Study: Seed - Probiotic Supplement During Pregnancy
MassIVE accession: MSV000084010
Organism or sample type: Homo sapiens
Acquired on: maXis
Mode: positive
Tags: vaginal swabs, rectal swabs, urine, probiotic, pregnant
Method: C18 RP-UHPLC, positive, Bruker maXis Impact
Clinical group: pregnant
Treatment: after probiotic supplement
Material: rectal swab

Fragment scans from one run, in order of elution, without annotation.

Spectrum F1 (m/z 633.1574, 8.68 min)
mz | 87.045 | 184.887 | 269.007 | 283.052 | 333.205 | 343.026 | 355.074 | 356.077 | 357.069 | 372.107 | 433.272 | 629.455 | 629.918 | 630.460 | 631.443 | 633.157
intensity | 1 | 1 | 1 | 1 | 2 | 1 | 1 | 1 | 3 | 1 | 1 | 1 | 1 | 2 | 3 | 100

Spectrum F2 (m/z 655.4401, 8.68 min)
mz | 261.110 | 337.105 | 338.111 | 339.106 | 632.430 | 652.438 | 652.935 | 653.433 | 655.440
intensity | 5 | 28 | 30 | 8 | 6 | 4 | 5 | 13 | 100

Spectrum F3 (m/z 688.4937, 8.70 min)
mz | 81.029 | 115.074 | 117.090 | 157.103 | 157.121 | 175.133 | 233.175 | 313.200 | 331.210 | 371.242 | 387.237 | 389.253 | 445.285 | 447.297 | 448.300 | 505.340 | 506.340 | 561.368 | 563.383 | 621.425 | 622.420 | 679.467
intensity | 31 | 73 | 100 | 26 | 20 | 56 | 42 | 34 | 35 | 27 | 25 | 86 | 24 | 92 | 22 | 67 | 25 | 21 | 51 | 52 | 22 | 52

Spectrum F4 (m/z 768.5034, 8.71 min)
mz | 337.105 | 338.111 | 365.135 | 453.340 | 455.353 | 599.435 | 699.491 | 765.527 | 765.991 | 766.492 | 766.562 | 768.502
intensity | 4 | 1 | 1 | 1 | 3 | 1 | 1 | 2 | 1 | 1 | 1 | 100

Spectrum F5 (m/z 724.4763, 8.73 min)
mz | 177.113 | 184.888 | 337.107 | 593.337 | 599.439 | 621.339 | 622.332 | 687.446 | 688.451 | 699.472 | 699.983 | 721.423 | 721.484 | 722.480 | 724.474
intensity | 1 | 1 | 2 | 1 | 2 | 3 | 2 | 1 | 1 | 2 | 1 | 2 | 3 | 2 | 100

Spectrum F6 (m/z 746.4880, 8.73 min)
mz | 133.084 | 177.107 | 337.109 | 698.475 | 699.479 | 725.834 | 743.490 | 743.562 | 743.880 | 743.979 | 744.506 | 746.488
intensity | 1 | 1 | 2 | 2 | 1 | 1 | 2 | 1 | 1 | 1 | 2 | 100

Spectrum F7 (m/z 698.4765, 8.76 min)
mz | 115.075 | 175.132 | 337.112 | 695.494 | 696.463 | 698.477
intensity | 1 | 1 | 1 | 1 | 1 | 100

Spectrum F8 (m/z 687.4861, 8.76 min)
mz | 115.075 | 157.102 | 173.115 | 175.134 | 231.160 | 255.159 | 311.186 | 369.225 | 387.238 | 389.256 | 445.284 | 447.295 | 503.326 | 563.378 | 619.405 | 658.434 | 659.440 | 677.456 | 684.464 | 684.965 | 685.464 | 685.966
intensity | 100 | 11 | 11 | 14 | 14 | 10 | 30 | 12 | 52 | 21 | 54 | 13 | 30 | 12 | 12 | 10 | 10 | 13 | 74 | 85 | 42 | 17

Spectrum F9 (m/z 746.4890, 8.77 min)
mz | 124.083 | 268.136 | 337.104 | 725.837 | 726.169 | 743.530 | 743.994 | 744.518 | 746.488
intensity | 1 | 1 | 2 | 1 | 1 | 2 | 1 | 2 | 100

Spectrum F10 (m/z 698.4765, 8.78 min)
mz | 115.074 | 409.271 | 515.278 | 695.406 | 695.501 | 696.527 | 698.477
intensity | 1 | 1 | 1 | 1 | 2 | 1 | 100

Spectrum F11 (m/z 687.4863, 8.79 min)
mz | 115.074 | 117.090 | 311.185 | 387.237 | 445.279 | 619.405 | 661.457 | 684.459 | 684.963 | 685.465 | 685.967
intensity | 16 | 3 | 3 | 7 | 6 | 3 | 6 | 100 | 69 | 33 | 13

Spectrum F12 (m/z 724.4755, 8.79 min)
mz | 187.096 | 337.108 | 445.271 | 519.279 | 529.302 | 593.337 | 621.334 | 622.337 | 636.924 | 659.422 | 698.472 | 720.966 | 721.117 | 721.485 | 722.486 | 722.975 | 724.474
intensity | 2 | 3 | 1 | 1 | 1 | 4 | 5 | 2 | 1 | 1 | 1 | 1 | 1 | 2 | 2 | 1 | 100

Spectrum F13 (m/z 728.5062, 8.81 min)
mz | 175.130 | 337.110 | 702.467 | 702.962 | 724.473 | 724.977 | 725.399 | 725.499 | 725.838 | 725.975 | 726.173 | 726.511 | 726.839 | 728.506
intensity | 1 | 1 | 1 | 1 | 1 | 11 | 1 | 15 | 15 | 2 | 10 | 5 | 1 | 100

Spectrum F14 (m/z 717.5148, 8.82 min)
mz | 117.090 | 157.103 | 175.132 | 233.176 | 255.159 | 313.200 | 331.212 | 371.242 | 389.254 | 409.268 | 438.288 | 447.296 | 496.335 | 505.341 | 525.354 | 563.385 | 564.388 | 621.425 | 622.430 | 679.465 | 680.457 | 715.532
intensity | 100 | 31 | 40 | 27 | 21 | 35 | 30 | 27 | 55 | 31 | 21 | 75 | 21 | 58 | 21 | 51 | 22 | 42 | 22 | 33 | 34 | 21

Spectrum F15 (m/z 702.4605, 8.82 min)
mz | 87.045 | 108.085 | 115.074 | 117.091 | 157.124 | 175.133 | 233.173 | 295.010 | 337.108 | 365.138 | 401.235 | 651.344 | 698.470 | 698.976 | 699.483 | 699.984 | 700.488 | 702.460
intensity | 2 | 2 | 2 | 6 | 2 | 6 | 1 | 1 | 2 | 6 | 1 | 2 | 2 | 12 | 43 | 23 | 12 | 100

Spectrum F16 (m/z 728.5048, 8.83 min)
mz | 724.975 | 725.502 | 725.839 | 725.987 | 726.173 | 726.508 | 726.845 | 728.505
intensity | 2 | 6 | 6 | 1 | 5 | 2 | 1 | 100

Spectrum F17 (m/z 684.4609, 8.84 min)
mz | 295.004 | 337.104 | 338.113 | 366.143 | 445.284 | 632.444 | 633.434 | 658.446 | 661.456 | 661.957 | 662.454 | 680.455 | 680.506 | 680.824 | 680.883 | 680.950 | 681.452 | 681.537 | 681.953 | 682.463 | 684.460
intensity | 1 | 2 | 1 | 2 | 1 | 1 | 1 | 1 | 7 | 5 | 1 | 2 | 1 | 1 | 1 | 22 | 22 | 1 | 5 | 3 | 100

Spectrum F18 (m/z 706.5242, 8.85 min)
mz | 87.043 | 99.079 | 101.096 | 108.085 | 115.074 | 116.078 | 117.090 | 118.094 | 137.106 | 157.122 | 166.127 | 175.132 | 233.175 | 291.218 | 337.102 | 365.139 | 366.145 | 425.317 | 702.962 | 703.464 | 703.964 | 704.478
intensity | 38 | 44 | 11 | 59 | 52 | 10 | 100 | 9 | 19 | 41 | 20 | 85 | 42 | 13 | 20 | 52 | 10 | 16 | 90 | 73 | 25 | 9

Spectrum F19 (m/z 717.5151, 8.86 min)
mz | 99.079 | 115.074 | 117.090 | 157.103 | 157.120 | 175.133 | 186.123 | 233.174 | 313.202 | 331.210 | 371.243 | 389.253 | 390.260 | 447.296 | 448.301 | 505.341 | 506.343 | 563.381 | 621.425 | 622.430 | 679.467 | 680.463
intensity | 20 | 18 | 81 | 34 | 24 | 67 | 35 | 38 | 26 | 44 | 17 | 100 | 24 | 98 | 28 | 78 | 31 | 69 | 49 | 24 | 51 | 20

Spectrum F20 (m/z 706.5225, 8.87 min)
mz | 87.043 | 99.080 | 100.084 | 101.094 | 108.085 | 115.074 | 117.090 | 118.094 | 137.106 | 157.122 | 175.133 | 176.137 | 233.173 | 251.182 | 309.228 | 337.110 | 365.138 | 366.147 | 407.304 | 702.963 | 703.461 | 703.964
intensity | 51 | 22 | 7 | 7 | 46 | 57 | 100 | 14 | 45 | 52 | 87 | 8 | 32 | 9 | 13 | 11 | 46 | 9 | 7 | 44 | 39 | 18

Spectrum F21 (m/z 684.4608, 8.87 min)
mz | 80.945 | 337.108 | 366.144 | 367.143 | 658.430 | 661.462 | 661.959 | 662.465 | 680.948 | 681.448 | 681.952 | 682.458 | 682.528 | 684.460
intensity | 1 | 3 | 3 | 3 | 2 | 6 | 5 | 3 | 32 | 24 | 6 | 3 | 2 | 100

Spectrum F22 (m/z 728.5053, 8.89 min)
mz | 337.107 | 725.503 | 725.838 | 726.173 | 726.506 | 726.840 | 728.505
intensity | 3 | 3 | 4 | 3 | 2 | 1 | 100

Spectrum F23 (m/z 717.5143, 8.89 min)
mz | 99.079 | 115.074 | 117.090 | 157.102 | 157.118 | 175.133 | 186.124 | 233.175 | 313.199 | 331.210 | 371.241 | 389.255 | 447.297 | 448.298 | 503.324 | 505.341 | 506.341 | 563.382 | 564.384 | 621.423 | 679.468 | 680.473
intensity | 21 | 34 | 81 | 27 | 19 | 67 | 26 | 35 | 31 | 35 | 24 | 82 | 100 | 21 | 23 | 85 | 23 | 58 | 21 | 61 | 53 | 22

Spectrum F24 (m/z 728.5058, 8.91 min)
mz | 337.107 | 725.503 | 725.839 | 726.172 | 726.507 | 726.837 | 728.506
intensity | 1 | 4 | 6 | 4 | 2 | 1 | 100

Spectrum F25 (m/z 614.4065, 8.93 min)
mz | 170.115 | 337.107 | 611.331 | 611.406 | 611.455 | 612.474 | 614.406
intensity | 3 | 3 | 3 | 3 | 3 | 3 | 100

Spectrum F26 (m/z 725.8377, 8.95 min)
mz | 115.076 | 117.091 | 337.110 | 447.298 | 521.284 | 667.344 | 668.339 | 677.949 | 723.402 | 723.541 | 725.838
intensity | 2 | 2 | 6 | 2 | 2 | 6 | 5 | 2 | 32 | 2 | 100

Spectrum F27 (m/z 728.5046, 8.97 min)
mz | 337.106 | 725.409 | 725.503 | 725.837 | 726.173 | 726.505 | 726.843 | 726.989 | 728.505
intensity | 2 | 1 | 23 | 25 | 24 | 10 | 4 | 2 | 100

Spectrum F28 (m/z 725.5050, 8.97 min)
mz | 115.074 | 337.105 | 338.111 | 389.261 | 521.276 | 611.279 | 621.332 | 667.339 | 668.344 | 722.430 | 723.403 | 723.495 | 725.503
intensity | 2 | 4 | 2 | 1 | 3 | 2 | 3 | 8 | 3 | 1 | 27 | 2 | 100

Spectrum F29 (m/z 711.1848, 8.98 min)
mz | 99.079 | 115.074 | 117.090 | 137.106 | 157.122 | 175.131 | 233.174 | 365.134 | 366.142 | 389.258 | 445.282 | 447.300 | 503.324 | 505.337 | 621.425 | 690.485 | 690.985 | 691.481 | 707.506 | 708.502 | 709.422 | 709.469
intensity | 22 | 37 | 51 | 27 | 24 | 38 | 19 | 32 | 33 | 17 | 17 | 23 | 18 | 26 | 19 | 31 | 28 | 25 | 22 | 21 | 51 | 100

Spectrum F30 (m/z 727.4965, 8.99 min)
mz | 337.104 | 725.504 | 725.838 | 727.497
intensity | 3 | 65 | 79 | 100
